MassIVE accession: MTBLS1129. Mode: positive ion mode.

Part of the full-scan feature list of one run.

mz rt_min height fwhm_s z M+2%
273.917 10.60 2.0e4 2 - -
463.744 10.60 1.8e4 3 2 -
772.058 10.60 1.7e4 1 1 -
794.070 10.60 1.6e4 1 - -
422.763 10.60 1.6e4 3 - -
806.078 10.60 1.6e4 1 1 -
777.545 10.60 1.5e4 2 2 -
346.259 10.60 1.4e4 2 - -
766.047 10.60 1.4e4 1 - -
785.064 10.60 1.3e4 1 - -
385.903 10.60 1.3e4 1 - -
328.896 10.60 1.3e4 2 - -
771.048 10.60 1.1e4 1 - -
383.781 10.60 1.1e4 2 - -
805.074 10.60 1.1e4 2 - -
818.588 10.60 9.6e3 3 - -
426.315 10.60 9.2e3 2 - -
377.740 10.60 9.2e3 3 - -
529.725 10.60 9.1e3 1 - -
240.965 10.60 8.8e3 1 - -
784.063 10.60 8.4e3 1 - -
223.990 10.60 8.1e3 8 - -
457.263 10.60 7.1e3 2 - -
445.822 10.60 7.0e3 2 - -
399.977 10.60 6.9e3 2 - -
803.514 10.60 6.4e3 1 - -
293.173 10.60 6.4e3 2 - -
303.219 10.60 4.8e3 2 - -
721.577 10.61 2.1e4 2 - -
404.785 10.61 2.1e4 2 2 -
477.754 10.61 2.0e4 2 1 -
605.552 10.61 2.0e4 3 1 -
870.538 10.61 1.9e4 3 - -
339.220 10.61 1.9e4 2 - -
364.261 10.61 1.7e4 2 - -
381.742 10.61 1.7e4 3 2 -
776.549 10.61 1.6e4 1 - -
689.557 10.61 1.5e4 2 - -
425.782 10.61 1.5e4 2 - -
336.220 10.61 1.4e4 2 - -
476.307 10.61 1.4e4 3 - -
380.265 10.61 1.4e4 3 2 -
450.793 10.61 1.3e4 2 2 -
361.271 10.61 1.2e4 2 - -
731.581 10.61 1.1e4 2 - -
473.734 10.61 1.1e4 2 - -
548.407 10.61 1.1e4 2 - -
322.217 10.61 1.1e4 2 - -
373.258 10.61 1.0e4 2 - -
690.547 10.61 1.0e4 2 - -
625.512 10.61 9.1e3 3 - -
461.802 10.61 8.8e3 2 - -
382.750 10.61 8.7e3 2 - -
385.276 10.61 8.6e3 2 - -
860.613 10.61 8.2e3 2 - -
800.514 10.61 8.2e3 2 - -
423.767 10.61 8.0e3 2 - -
360.220 10.61 7.8e3 2 - -
520.338 10.61 7.7e3 2 - -
859.607 10.61 7.4e3 2 - -
674.508 10.61 7.1e3 2 - -
486.743 10.61 6.6e3 1 - -
532.374 10.61 6.6e3 2 - -
387.275 10.61 6.1e3 2 - -
159.947 10.61 5.7e3 1 - -
145.933 10.61 4.2e3 5 - -
343.287 10.61 2.0e4 1 2 -
771.607 10.61 1.7e4 2 - -
242.913 10.61 1.4e4 4 - -
391.269 10.61 1.3e4 2 - -
143.981 10.61 1.1e4 2 - -
347.817 10.61 1.0e4 12 - -
370.746 10.61 1.0e4 3 - -
408.786 10.61 9.8e3 3 - -
520.509 10.61 8.6e3 3 - -
294.832 10.61 8.1e3 2 - -
370.245 10.61 8.1e3 3 - -
395.757 10.61 7.6e3 3 - -
538.384 10.61 6.8e3 3 - -
599.497 10.61 6.8e3 3 - -
264.268 10.61 6.5e3 2 - -
394.748 10.61 6.4e3 2 - -
526.288 10.61 5.6e3 2 - -
860.497 10.61 5.1e3 3 - -
284.924 10.61 4.2e3 2 - -
627.534 10.62 1.8e4 3 - -
100.957 10.62 1.5e4 4 - -
472.737 10.62 1.1e4 2 - -
299.889 10.62 1.1e4 3 - -
124.957 10.62 1.6e4 4 - -
303.882 10.62 7.9e3 7 - -
481.236 10.62 7.3e3 3 - -
463.258 10.62 6.8e3 3 - -
327.199 10.62 4.6e3 3 - -
407.755 10.63 1.9e4 3 2 -
969.410 10.63 1.2e4 1 - -
941.390 10.63 1.1e4 1 - -
946.403 10.63 9.6e3 1 1 -
167.985 10.63 7.7e3 4 - -
173.929 10.63 5.1e3 14 - -
